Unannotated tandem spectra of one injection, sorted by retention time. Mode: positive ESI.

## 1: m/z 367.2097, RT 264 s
[367.2060, 100]; [365.1366, 64]; [365.2625, 9]; [365.1981, 9]; [351.2542, 8]; [281.1402, 8]; [350.2351, 6]; [323.1904, 6]; [365.0440, 6]; [222.1933, 5];
[351.2039, 5]; [277.2157, 5]; [278.2180, 5]; [107.0885, 4]; [273.2234, 4]; [171.1212, 4]; [241.1460, 4]; [163.0999, 4]; [227.1274, 4]; [250.2094, 4];
[292.2249, 4]; [169.1332, 4]; [231.1778, 4]; [347.1904, 4]; [101.1009, 4]; [220.0706, 4]; [289.1814, 4]; [261.1828, 3]; [287.1619, 3]; [111.0806, 3];
[130.0528, 3]; [195.1530, 3]; [204.1352, 3]; [349.2375, 3]; [139.1075, 3]; [177.1327, 3]

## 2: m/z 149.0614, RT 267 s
[149.0600, 100]; [105.0352, 46]; [105.0104, 6]; [106.0344, 4]

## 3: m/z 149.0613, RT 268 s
[149.0625, 100]; [105.0349, 33]; [106.0242, 4]

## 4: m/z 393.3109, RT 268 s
[393.3086, 100]; [377.2908, 9]; [376.2922, 8]; [391.2318, 8]; [375.2639, 8]; [358.2784, 7]; [376.2670, 7]; [375.3007, 7]; [391.2958, 6]; [290.2102, 6];
[165.1074, 5]; [222.1891, 5]; [391.1816, 5]; [178.1222, 5]; [301.2149, 5]; [306.2016, 5]; [374.2466, 5]; [258.1847, 4]; [346.2794, 4]; [357.2729, 4];
[177.1168, 4]; [363.3522, 4]; [202.1155, 4]; [376.2348, 4]; [97.0291, 4]; [377.2116, 4]; [204.1076, 3]; [107.0791, 3]; [155.0946, 3]; [176.1255, 3];
[284.0623, 3]; [331.2380, 3]; [180.0426, 3]; [95.0809, 3]; [189.1172, 3]; [193.1301, 3]

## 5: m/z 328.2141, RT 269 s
[172.1352, 100]; [200.2018, 14]; [293.2141, 12]; [311.2289, 10]; [157.1170, 9]; [310.2022, 9]; [158.1174, 8]; [328.2172, 8]; [211.1408, 6]; [155.1128, 5];
[275.2044, 5]; [173.1125, 5]; [174.1209, 5]; [245.2349, 4]; [95.0877, 4]; [161.0944, 4]; [167.1105, 4]; [97.0660, 4]; [179.1111, 4]; [326.1755, 4]

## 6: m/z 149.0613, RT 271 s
[149.0621, 100]; [105.0350, 29]; [106.0057, 6]; [99.9790, 1]

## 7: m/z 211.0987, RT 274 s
[149.0609, 100]; [105.0335, 26]; [150.0681, 12]; [149.0342, 11]; [193.0867, 9]; [193.1226, 8]; [167.1355, 6]; [164.0633, 6]; [194.1531, 5]; [168.1322, 5];
[106.0343, 5]; [195.1268, 5]; [182.1263, 4]; [176.1142, 4]

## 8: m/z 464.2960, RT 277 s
[432.2758, 100]; [170.0823, 42]; [433.2780, 29]; [462.3211, 23]; [464.2915, 20]; [169.0755, 16]; [260.1647, 14]; [168.0646, 11]; [236.1268, 11]; [319.1571, 9];
[341.1125, 8]; [167.0686, 7]; [319.1284, 7]; [292.1891, 6]; [434.2756, 5]; [95.0862, 5]; [279.2369, 5]; [277.2145, 5]; [237.0798, 4]; [137.0981, 4];
[189.0753, 4]; [191.0688, 4]; [444.3135, 4]

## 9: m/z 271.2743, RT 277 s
[271.2703, 100]; [254.2525, 42]; [255.2490, 12]; [253.1982, 8]; [167.0966, 8]; [244.1505, 7]; [114.0582, 7]; [184.1318, 7]; [153.0895, 7]; [237.0932, 6];
[236.1204, 6]; [113.0663, 6]; [241.1942, 6]; [180.0792, 6]; [213.2374, 6]; [235.1536, 5]; [198.1509, 5]; [253.1442, 5]; [214.1367, 5]; [223.1035, 5];
[235.2148, 5]; [156.0845, 5]; [254.1991, 5]; [174.1140, 5]; [252.2060, 5]; [117.0924, 4]; [168.0939, 4]; [251.1776, 3]; [159.1008, 3]; [227.1622, 3];
[234.1414, 3]; [106.0288, 2]

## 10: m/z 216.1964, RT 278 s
[216.1927, 100]; [198.1885, 35]; [197.1122, 20]; [147.0761, 18]; [198.1450, 16]; [81.0735, 15]; [181.1208, 13]; [199.0981, 12]

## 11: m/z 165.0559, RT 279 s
[165.0572, 100]; [121.0335, 31]; [105.0305, 24]; [107.0511, 19]

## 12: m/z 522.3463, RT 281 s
[520.3392, 100]; [520.3772, 71]; [486.3180, 52]; [502.3050, 51]; [484.3022, 40]; [519.3315, 34]; [504.3326, 32]; [505.3441, 29]; [277.2113, 29]; [506.3372, 28];
[520.2660, 27]; [303.1529, 27]; [520.4264, 26]; [506.3655, 22]; [406.3026, 20]; [355.2657, 20]; [247.1704, 20]; [241.2021, 20]; [158.0679, 19]; [201.1047, 19];
[215.0839, 18]; [357.1840, 18]; [264.2402, 18]; [174.1025, 17]; [487.3022, 17]; [260.1921, 17]; [341.1617, 17]; [504.3807, 16]; [505.2256, 16]; [197.1601, 16];
[201.1346, 16]; [487.3432, 16]; [279.1664, 16]; [369.1289, 16]; [487.2744, 16]; [209.1250, 16]

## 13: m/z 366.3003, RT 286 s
[366.2974, 100]; [278.2110, 8]; [349.1986, 5]; [181.1351, 5]; [349.3308, 5]; [364.2108, 5]; [275.1904, 5]; [295.2224, 4]; [284.2090, 4]; [153.1266, 3];
[351.3410, 3]; [364.3000, 3]; [211.1238, 3]; [221.0943, 3]; [121.0692, 3]; [350.1783, 3]; [302.2114, 3]; [86.0939, 3]; [331.1750, 3]; [278.1545, 3];
[364.2787, 3]; [95.0864, 3]; [165.0101, 3]; [122.1086, 2]; [328.2487, 2]; [242.1779, 2]; [364.1519, 2]; [315.1908, 2]; [341.1956, 2]; [173.1223, 2];
[194.1083, 2]; [199.2253, 2]; [232.2076, 2]; [257.1952, 2]; [205.1157, 2]; [222.1288, 2]

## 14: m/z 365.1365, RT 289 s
[365.1335, 100]; [363.3329, 16]; [363.2773, 7]; [347.2210, 6]; [363.2456, 6]; [195.1067, 4]; [245.0987, 4]; [363.1637, 4]; [291.2246, 3]; [86.0951, 3];
[277.2279, 3]; [160.1136, 3]; [163.1116, 3]; [284.1663, 3]; [219.1031, 3]; [348.2472, 3]; [327.2064, 3]; [174.1132, 3]; [217.0801, 3]; [218.9508, 3];
[100.0863, 2]; [151.1141, 2]; [109.0693, 2]; [126.1031, 2]; [93.0728, 2]; [328.2622, 2]; [125.1358, 2]; [276.2367, 2]; [346.2866, 2]; [175.1423, 2];
[330.2609, 2]; [155.0884, 2]; [225.1327, 2]; [229.1428, 2]; [143.0626, 2]; [161.0848, 2]

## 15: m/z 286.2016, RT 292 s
[268.1933, 100]; [189.1195, 81]; [286.1977, 69]; [240.1997, 32]; [269.1853, 21]; [125.0918, 21]; [269.2135, 17]; [267.2028, 17]; [268.2339, 16]; [140.0818, 16];
[164.0755, 16]; [173.1101, 15]; [147.1165, 14]; [250.1748, 14]; [133.1007, 14]; [181.1297, 14]; [158.1151, 13]; [183.1067, 13]; [105.0303, 12]; [180.1073, 12];
[109.1060, 12]; [249.1295, 12]; [228.2335, 11]; [97.1043, 11]; [172.1073, 11]; [202.1375, 11]; [270.2092, 11]; [162.0468, 11]; [189.0520, 10]; [276.2082, 9];
[272.2396, 9]; [225.1899, 9]; [266.2247, 9]; [253.1343, 8]; [284.2444, 8]; [240.1181, 8]

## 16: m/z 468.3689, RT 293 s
[468.3655, 100]; [466.3432, 21]; [261.1087, 16]; [312.2231, 16]; [466.3087, 14]; [465.3318, 12]; [277.2235, 9]; [170.0815, 7]; [233.0823, 7]; [295.2146, 6];
[466.2441, 6]; [448.3105, 6]; [125.1002, 6]; [312.1799, 5]; [309.2206, 5]; [159.1212, 4]; [424.3300, 4]; [172.1275, 4]; [254.2207, 4]; [451.3174, 4];
[313.2236, 4]; [298.2285, 4]; [449.3701, 3]; [283.2273, 3]; [409.1846, 3]; [249.1207, 3]; [465.2617, 3]; [239.1303, 3]; [158.1230, 3]; [321.2456, 3];
[221.1241, 3]; [433.3201, 3]; [137.1402, 3]; [197.0951, 3]; [299.1813, 3]; [465.6899, 3]

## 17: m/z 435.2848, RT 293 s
[435.2828, 100]; [433.2798, 25]; [433.2454, 18]; [139.0501, 18]; [316.2325, 12]; [416.2778, 11]; [277.2163, 9]; [416.3322, 7]; [137.0447, 7]; [111.0813, 7];
[266.1052, 6]; [276.2046, 6]; [195.1118, 6]; [210.1317, 5]; [289.1885, 5]; [418.2974, 5]; [279.2286, 5]; [288.1881, 5]; [261.1107, 5]; [388.2615, 5];
[398.3127, 5]; [278.1836, 5]; [237.1163, 4]; [264.1179, 4]; [307.2114, 4]; [345.2311, 4]; [163.1126, 4]; [404.2928, 4]; [295.1962, 4]; [389.1445, 4];
[159.1030, 4]; [245.0601, 4]; [339.1629, 4]; [298.0966, 4]; [199.1195, 4]; [263.1249, 4]

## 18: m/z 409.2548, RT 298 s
[409.2600, 100]; [148.0558, 12]; [407.2504, 7]; [177.1306, 7]; [392.2436, 6]; [407.2997, 6]; [407.3289, 5]; [391.2664, 4]; [102.0589, 4]; [276.1939, 4];
[392.3239, 4]; [407.1808, 4]; [301.2248, 3]; [261.2024, 3]; [391.1988, 3]; [262.2230, 3]; [291.1484, 3]; [140.0487, 3]; [223.1461, 3]; [280.1996, 3];
[179.1022, 3]; [246.1556, 3]; [390.2255, 3]; [173.1340, 3]; [278.2124, 3]; [175.1582, 3]; [277.1006, 3]; [393.2381, 3]; [90.0575, 3]; [330.1808, 3];
[316.2393, 2]; [349.1765, 2]; [173.1072, 2]; [318.2463, 2]; [279.2368, 2]; [321.2345, 2]

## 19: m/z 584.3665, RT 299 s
[584.3700, 100]; [582.3464, 31]; [337.1028, 24]; [409.2172, 15]; [582.4309, 14]; [452.3058, 13]; [581.3028, 13]; [581.3433, 12]; [581.4467, 11]; [582.3932, 11];
[337.0475, 10]; [288.1385, 10]; [239.2002, 10]; [239.2160, 10]; [385.2724, 9]; [293.2201, 9]; [564.3502, 9]; [291.1925, 8]; [395.2109, 8]; [269.1443, 8];
[351.3122, 8]; [551.3638, 8]; [279.2272, 8]; [373.2427, 8]; [185.0590, 8]; [271.1550, 7]; [422.3175, 7]; [541.3900, 7]; [195.0978, 7]; [423.1958, 7];
[171.1039, 7]; [270.1347, 7]; [253.1917, 7]; [268.1919, 7]; [200.1206, 7]; [388.2308, 7]

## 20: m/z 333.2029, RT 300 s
[333.2021, 100]; [149.0610, 46]; [215.1227, 14]; [149.0290, 13]; [316.1966, 11]; [271.2085, 10]; [331.1751, 9]; [297.2368, 9]; [200.1976, 9]; [317.1816, 9];
[159.1021, 8]; [279.2327, 8]; [176.0777, 8]; [221.1756, 8]; [220.1747, 7]; [109.0951, 7]; [105.0364, 7]; [231.0488, 6]; [129.0907, 6]; [262.2083, 6];
[317.2516, 6]; [253.2207, 6]; [245.1493, 6]; [314.2374, 6]; [331.2735, 6]; [94.0609, 6]; [151.0819, 6]; [225.0676, 6]; [183.1044, 6]; [277.1916, 6];
[198.1292, 6]; [295.1866, 6]; [295.2263, 6]; [331.2320, 6]; [170.0963, 6]; [199.1255, 6]

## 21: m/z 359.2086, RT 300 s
[163.0725, 100]; [189.0912, 61]; [107.0826, 50]; [357.2474, 50]; [105.0348, 49]; [325.1799, 39]; [193.1195, 37]; [280.2300, 37]; [357.2085, 34]; [189.1147, 33];
[139.0724, 33]; [341.1667, 31]; [359.2034, 31]; [199.1572, 29]; [110.1129, 28]; [215.0607, 27]; [217.1051, 27]; [328.2788, 26]; [137.0483, 26]; [269.1841, 25];
[260.1389, 24]; [117.0033, 24]; [197.1019, 23]; [95.0867, 23]; [179.0738, 22]; [343.2120, 22]; [201.1463, 22]; [125.1049, 22]; [171.0912, 21]; [298.1566, 21];
[303.1929, 21]; [341.2028, 21]; [187.1027, 21]; [215.1287, 21]; [226.1704, 21]; [217.1465, 20]

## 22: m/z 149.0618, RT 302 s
[149.0627, 100]; [105.0360, 28]; [107.0851, 8]

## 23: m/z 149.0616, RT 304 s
[149.0582, 100]; [105.0398, 25]

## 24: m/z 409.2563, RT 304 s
[409.2584, 100]; [407.3197, 68]; [148.0632, 47]; [407.2470, 32]; [261.2126, 25]; [130.0520, 18]; [148.0383, 16]; [209.1135, 16]; [100.0804, 13]; [221.1468, 13];
[362.2672, 13]; [243.2131, 13]; [277.2115, 13]; [393.2591, 12]; [262.2104, 11]; [233.2378, 10]; [394.2988, 10]; [171.1995, 10]; [278.7506, 9]; [311.1945, 9];
[276.2059, 9]; [352.2141, 9]; [227.1281, 9]; [147.0761, 9]; [221.1881, 9]; [334.2005, 8]; [341.2123, 8]; [406.2255, 8]; [310.3104, 8]; [155.1014, 8];
[335.1942, 8]; [392.2704, 8]; [107.0788, 8]; [173.1089, 8]; [189.1148, 8]; [279.2310, 8]

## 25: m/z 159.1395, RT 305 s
[159.1364, 100]; [89.0591, 32]; [141.1148, 18]; [103.0791, 17]; [117.0904, 16]; [157.0228, 15]; [96.0932, 13]; [139.1162, 12]; [141.0950, 7]; [156.9697, 5];
[107.9313, 5]

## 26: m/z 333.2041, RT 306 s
[333.1995, 100]; [149.0622, 30]; [217.1467, 10]; [317.2056, 8]; [150.0546, 7]; [99.0839, 5]; [205.1711, 5]; [215.0809, 5]; [105.0767, 5]; [278.1658, 5];
[295.1961, 5]; [250.2274, 5]; [112.0890, 4]; [153.0871, 4]; [187.0775, 4]; [225.0443, 4]; [331.1999, 4]; [99.0287, 4]; [131.0498, 4]; [279.2403, 4];
[97.0693, 4]; [296.2364, 4]; [105.0366, 4]; [239.0955, 4]; [189.0617, 4]; [304.2070, 4]; [173.1226, 4]; [205.1308, 4]; [280.2361, 4]; [181.1347, 4];
[136.0861, 4]; [106.0248, 3]; [137.1033, 3]; [276.0822, 3]; [109.0917, 3]; [125.1014, 3]

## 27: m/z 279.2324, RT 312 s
[279.2361, 100]; [209.2056, 7]; [181.1125, 6]; [95.0846, 6]; [191.1394, 6]; [277.2201, 6]; [109.0995, 6]; [173.1387, 5]; [262.1420, 5]; [127.1152, 5];
[107.0897, 5]; [261.2218, 5]; [91.0577, 5]; [185.1221, 5]; [119.0839, 4]; [179.1468, 4]; [262.1825, 4]; [170.1292, 4]; [223.2067, 4]; [233.2156, 4];
[93.0739, 3]; [209.1511, 3]; [111.0773, 3]; [195.1451, 3]; [137.1343, 3]; [263.1677, 3]; [191.0861, 3]; [233.1792, 3]; [83.0859, 3]; [210.1642, 3];
[219.1789, 3]; [105.0662, 3]; [176.1203, 3]; [153.1329, 3]; [196.1625, 3]; [275.0758, 3]

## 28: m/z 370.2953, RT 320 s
[352.2433, 100]; [277.1988, 95]; [85.0277, 73]; [317.2011, 72]; [181.0841, 71]; [91.0487, 69]; [95.0810, 65]; [351.1893, 61]; [368.2213, 57]; [368.2670, 47];
[93.0563, 47]; [368.1926, 47]; [97.0770, 46]; [97.0994, 44]; [99.0802, 44]; [120.0832, 44]; [252.2161, 43]; [222.1051, 42]; [201.0863, 42]; [195.1424, 40];
[337.2250, 40]; [171.1117, 40]; [176.1258, 40]; [352.1174, 40]; [185.1412, 39]; [292.1988, 39]; [311.2141, 39]; [101.0531, 38]; [201.1270, 38]; [353.2390, 38];
[197.1300, 36]; [325.3345, 36]; [107.0505, 35]; [123.1177, 35]; [150.0906, 35]; [209.1763, 35]

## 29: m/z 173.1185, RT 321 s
[109.1073, 100]; [126.0015, 55]; [155.0648, 40]; [113.0892, 32]

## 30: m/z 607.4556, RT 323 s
[295.2268, 100]; [277.2152, 81]; [195.1391, 32]; [173.1183, 30]; [189.1122, 24]; [279.2339, 21]; [213.1501, 18]; [296.2285, 17]; [278.2159, 15]; [297.2410, 13];
[179.1437, 12]; [335.2191, 10]; [319.2641, 9]; [177.1281, 7]; [161.1311, 7]; [149.1317, 6]; [419.3580, 6]; [375.3230, 6]; [151.1137, 5]; [561.4493, 5];
[155.1078, 5]; [165.1277, 5]; [135.1184, 5]; [109.1022, 4]; [93.0730, 4]; [489.3550, 4]; [125.1021, 4]

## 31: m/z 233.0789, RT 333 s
[233.0772, 100]; [177.1607, 4]; [109.1054, 4]; [203.9619, 4]; [135.1194, 3]; [191.1831, 3]; [215.1015, 3]; [217.1948, 2]; [217.1494, 2]; [217.0423, 2];
[220.1568, 2]; [231.2840, 2]

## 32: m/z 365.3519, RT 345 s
[365.3522, 100]; [363.2455, 13]; [86.0945, 7]; [363.2784, 6]; [348.2921, 6]; [228.1977, 4]; [363.3184, 4]; [277.1955, 4]; [109.0990, 4]; [132.1032, 4];
[103.1250, 4]; [320.2821, 3]; [95.0812, 3]; [149.1370, 3]; [191.1152, 3]; [346.2465, 3]; [349.3303, 3]; [349.2359, 3]; [99.0768, 3]; [343.1771, 3];
[261.1571, 3]; [149.0845, 3]; [330.2135, 3]; [119.0555, 3]; [238.1841, 3]; [189.0810, 2]; [227.2006, 2]; [236.1990, 2]; [260.2136, 2]; [277.2187, 2];
[308.2317, 2]; [348.1700, 2]; [119.0898, 2]; [94.0680, 2]; [350.2815, 2]; [349.2609, 2]

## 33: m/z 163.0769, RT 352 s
[163.0773, 100]; [105.0355, 65]; [106.0401, 7]; [106.0265, 7]; [121.1016, 4]

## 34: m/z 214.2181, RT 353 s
[214.2147, 100]; [195.1505, 12]; [198.1457, 8]; [172.0735, 8]; [173.1593, 7]; [149.1310, 6]; [131.0644, 6]; [116.1057, 6]; [195.1319, 4]; [168.1280, 4]

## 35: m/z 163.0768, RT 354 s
[163.0778, 100]; [105.0323, 23]; [153.9597, 14]; [151.0074, 4]

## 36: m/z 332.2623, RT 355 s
[268.2648, 100]; [149.0606, 38]; [269.2703, 29]; [313.1889, 28]; [313.2216, 25]; [295.2219, 19]; [330.2384, 15]; [150.0596, 11]; [99.0827, 10]; [105.0404, 10];
[87.0395, 10]; [97.0989, 9]; [171.1166, 8]; [175.1040, 8]; [199.1137, 7]; [122.0618, 7]; [189.1462, 7]; [267.2199, 7]; [205.0889, 7]; [183.0860, 7];
[330.3425, 7]; [169.1248, 7]; [183.0616, 6]; [147.0627, 6]; [157.1054, 6]; [169.1496, 6]; [234.0876, 6]; [217.1787, 6]; [218.1368, 6]; [98.0141, 6];
[205.0694, 6]; [245.2121, 6]; [313.1543, 6]; [201.1300, 6]; [269.2001, 6]; [105.0651, 5]

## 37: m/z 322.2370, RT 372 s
[303.2073, 100]; [304.2282, 93]; [178.1323, 82]; [320.2319, 76]; [111.1161, 68]; [105.0308, 63]; [152.1401, 58]; [111.0608, 53]; [198.1527, 53]; [212.1540, 53];
[305.2148, 53]; [305.2541, 53]; [95.0471, 52]; [211.1751, 51]; [175.1507, 49]; [153.1183, 47]; [191.1302, 47]; [107.0843, 45]; [181.1449, 45]; [303.2394, 45];
[125.0939, 42]; [282.2377, 42]; [137.0827, 41]; [165.1256, 41]; [305.2415, 40]; [95.0876, 39]; [139.1435, 39]; [178.1053, 39]; [164.1388, 37]; [289.1837, 36];
[177.0159, 35]; [183.1399, 35]; [133.0938, 34]; [221.1545, 34]; [251.1552, 34]; [224.1744, 33]

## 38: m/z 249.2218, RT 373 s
[249.2195, 100]; [179.1489, 10]; [151.1120, 7]; [95.0799, 6]; [149.1299, 6]; [93.0681, 5]; [105.0725, 5]; [107.0880, 5]; [83.0890, 5]; [231.1994, 5];
[123.1102, 4]; [99.0744, 4]; [105.0461, 4]; [111.1208, 4]; [230.1980, 4]; [179.1248, 4]; [113.0939, 3]; [167.1383, 3]; [121.1038, 3]; [150.1335, 3];
[192.1304, 3]; [83.0524, 3]; [162.1049, 3]; [135.1122, 3]; [191.0627, 2]; [127.1198, 2]; [175.1495, 2]; [215.1232, 2]; [231.0842, 2]; [165.1294, 1]

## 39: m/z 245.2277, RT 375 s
[245.2273, 100]; [133.1059, 12]; [148.1223, 7]; [203.1434, 7]; [121.1044, 6]; [165.1654, 6]; [175.1545, 6]; [175.1224, 6]; [93.0672, 4]; [109.1005, 4];
[161.1253, 4]; [145.0970, 2]; [234.1503, 2]; [123.1133, 2]

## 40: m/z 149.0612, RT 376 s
[149.0600, 100]; [105.0335, 36]; [105.0128, 13]; [106.0341, 13]; [121.0150, 4]

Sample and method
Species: Homo sapiens
Acquired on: maXis
Run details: clinical group: deceased; method: reverse phase C18, positive ESI, maXis II; treatment: decomposition of donor body outdoors; extract: 80% methanol; material: skin swab
Title: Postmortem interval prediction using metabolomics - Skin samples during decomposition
